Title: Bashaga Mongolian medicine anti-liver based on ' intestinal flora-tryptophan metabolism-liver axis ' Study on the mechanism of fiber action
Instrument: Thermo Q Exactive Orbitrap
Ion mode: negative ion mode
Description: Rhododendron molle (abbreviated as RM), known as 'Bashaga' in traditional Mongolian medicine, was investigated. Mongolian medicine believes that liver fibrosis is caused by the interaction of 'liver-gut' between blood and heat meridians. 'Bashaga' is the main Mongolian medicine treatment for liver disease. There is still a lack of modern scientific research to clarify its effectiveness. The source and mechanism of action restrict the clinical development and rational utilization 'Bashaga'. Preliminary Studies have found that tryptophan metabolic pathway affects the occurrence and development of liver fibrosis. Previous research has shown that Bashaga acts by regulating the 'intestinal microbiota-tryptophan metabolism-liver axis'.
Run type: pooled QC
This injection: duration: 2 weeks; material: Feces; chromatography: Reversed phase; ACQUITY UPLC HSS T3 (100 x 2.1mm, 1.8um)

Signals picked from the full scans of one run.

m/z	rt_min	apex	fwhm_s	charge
357.2646	5.86	4.3e4	17	-
539.2683	5.86	3.6e4	32	-
498.3514	5.86	2.9e4	15	-
326.9032	5.86	2.8e4	32	-
646.4976	5.90	2.9e5	7	-
524.1716	5.90	2.8e5	9	-
509.2243	5.90	2.1e5	9	-
492.2342	5.90	2.0e5	9	-
468.2734	5.90	1.3e5	11	-
263.8662	5.90	4.4e4	43	-
483.3096	5.90	4.0e4	17	-
365.2332	5.90	3.1e4	11	-
357.2287	5.90	2.2e4	9	-
128.0090	5.94	2.7e5	78	-
341.8363	5.94	6.4e4	30	-
455.3169	5.94	5.7e4	6	-
295.1914	5.94	3.7e4	11	-
113.0231	5.94	2.9e4	41	-
507.2779	5.94	2.8e4	11	-
377.2697	5.97	1.2e5	9	-
521.3481	5.97	8.9e4	15	1
389.2005	5.97	8.3e4	11	-
629.3301	5.97	7.8e4	17	1
471.3442	5.97	3.7e4	9	-
163.8459	5.97	2.3e4	15	-
186.8968	6.01	3.8e5	143	-
436.2468	6.01	2.8e5	11	-
507.3325	6.01	1.7e5	13	1
512.2990	6.01	1.7e5	9	-
461.3277	6.01	1.4e5	39	1
188.8939	6.01	1.3e5	80	-
535.1997	6.01	9.3e4	11	-
343.2854	6.01	9.1e4	6	-
626.3324	6.01	7.7e4	11	-
368.2805	6.01	6.8e4	11	-
453.2317	6.04	3.9e5	11	1
407.3278	6.04	2.5e5	6	-
474.2623	6.04	1.0e5	11	-
465.3218	6.04	5.7e4	17	-
211.9207	6.04	2.7e4	24	-
